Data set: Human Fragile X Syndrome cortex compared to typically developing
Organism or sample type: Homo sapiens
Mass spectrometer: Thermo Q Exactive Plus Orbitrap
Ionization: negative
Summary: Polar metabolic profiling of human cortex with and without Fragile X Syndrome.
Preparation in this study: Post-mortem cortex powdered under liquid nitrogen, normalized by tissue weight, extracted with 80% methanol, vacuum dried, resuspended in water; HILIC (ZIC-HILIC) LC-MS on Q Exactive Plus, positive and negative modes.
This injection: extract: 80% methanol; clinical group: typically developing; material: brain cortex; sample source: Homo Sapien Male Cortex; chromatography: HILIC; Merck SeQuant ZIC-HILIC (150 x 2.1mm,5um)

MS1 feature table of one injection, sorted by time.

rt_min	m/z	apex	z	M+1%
13.39	315.046	4.0e4	-	-
13.39	136.936	3.5e4	-	-
13.39	186.114	3.0e4	-	-
13.41	155.946	1.4e5	-	-
13.41	144.110	3.2e4	-	-
13.44	90.970	1.6e5	-	-
13.44	91.021	1.2e5	-	-
13.44	110.035	3.1e4	-	-
13.44	122.024	3.1e4	-	-
13.44	213.143	2.9e4	-	-
13.46	143.107	2.6e5	-	-
13.48	233.924	6.0e4	1	17
13.48	234.921	4.8e4	-	-
13.51	78.958	2.0e5	-	-
13.51	128.034	2.0e5	-	-
13.51	116.927	1.4e5	-	-
13.51	292.892	7.2e4	-	-
13.56	143.107	2.4e5	-	-
13.56	310.902	4.1e4	-	-
13.58	94.992	1.3e5	-	-
13.58	162.959	6.5e4	-	-
13.58	89.020	3.5e4	-	-
13.63	132.056	1.7e5	-	-
13.63	148.051	1.0e5	-	-
13.63	130.040	8.8e4	-	-
13.63	122.035	7.9e4	-	-
13.63	121.051	7.7e4	-	-
13.63	134.035	7.4e4	-	-
13.63	105.045	6.7e4	-	-
13.63	131.034	6.4e4	-	-
13.63	157.051	6.1e4	-	-
13.63	118.040	5.0e4	-	-
13.63	124.051	4.8e4	-	-
13.63	175.062	4.6e4	-	-
13.63	313.931	4.5e4	-	-
13.63	186.078	4.3e4	-	-
13.63	147.067	3.9e4	-	-
13.63	107.024	3.5e4	-	-
13.63	172.062	3.1e4	-	-
13.63	133.040	3.1e4	-	-
13.65	121.028	2.7e5	-	-
13.65	78.958	2.1e5	-	-
13.65	83.024	1.2e5	-	-
13.65	133.991	3.3e4	-	-
13.68	140.965	1.2e5	1	13
13.73	155.107	3.0e4	-	-
13.78	187.119	1.1e5	-	-
13.78	235.953	4.7e4	-	-
13.80	114.055	1.7e5	-	-
13.82	143.107	2.5e5	-	-
13.85	121.040	1.2e5	-	-
13.87	88.039	3.6e5	1	5
13.87	158.943	3.8e4	-	-
13.90	130.040	5.9e4	-	-
13.90	133.051	4.4e4	-	-
13.90	162.066	4.1e4	-	-
13.90	198.923	3.7e4	-	-
13.90	147.067	3.6e4	-	-
13.90	133.040	3.3e4	-	-
13.90	93.008	3.0e4	-	-
13.92	107.035	2.5e5	-	-
13.92	134.035	8.2e4	-	-
13.92	157.051	7.2e4	-	-
13.92	131.035	6.8e4	-	-
13.92	118.040	6.3e4	-	-
13.92	121.051	6.2e4	-	-
13.92	124.050	4.4e4	-	-
13.92	175.062	4.1e4	-	-
13.92	173.046	3.3e4	-	-
13.95	166.053	3.6e5	-	-
13.97	90.970	1.8e5	-	-
13.97	74.992	1.8e5	-	-
14.02	116.927	1.5e5	-	-
14.04	107.035	2.6e5	-	-
14.04	145.051	1.2e5	-	-
14.04	122.035	1.0e5	-	-
14.04	136.051	9.9e4	-	-
14.04	131.035	8.1e4	-	-
14.04	150.066	5.8e4	-	-
14.04	105.045	4.9e4	-	-
14.04	107.024	4.1e4	-	-
14.04	147.067	4.1e4	-	-
14.04	189.077	4.0e4	-	-
14.04	97.039	3.8e4	-	-
14.04	186.078	3.6e4	-	-
14.04	172.062	3.4e4	-	-
14.04	210.931	3.2e4	-	-
14.04	125.035	3.0e4	-	-
14.04	119.024	3.0e4	-	-
14.07	162.960	1.1e5	-	-
14.07	286.912	4.0e4	-	-
14.07	187.062	3.1e4	-	-
14.09	208.934	7.9e4	-	-
14.12	114.055	1.7e5	-	-
14.12	112.936	1.5e5	-	-
14.14	166.053	3.7e5	-	-
14.17	340.204	3.0e4	-	-
14.19	129.091	1.8e5	-	-
14.19	176.941	6.4e4	-	-
14.19	145.051	5.0e4	-	-
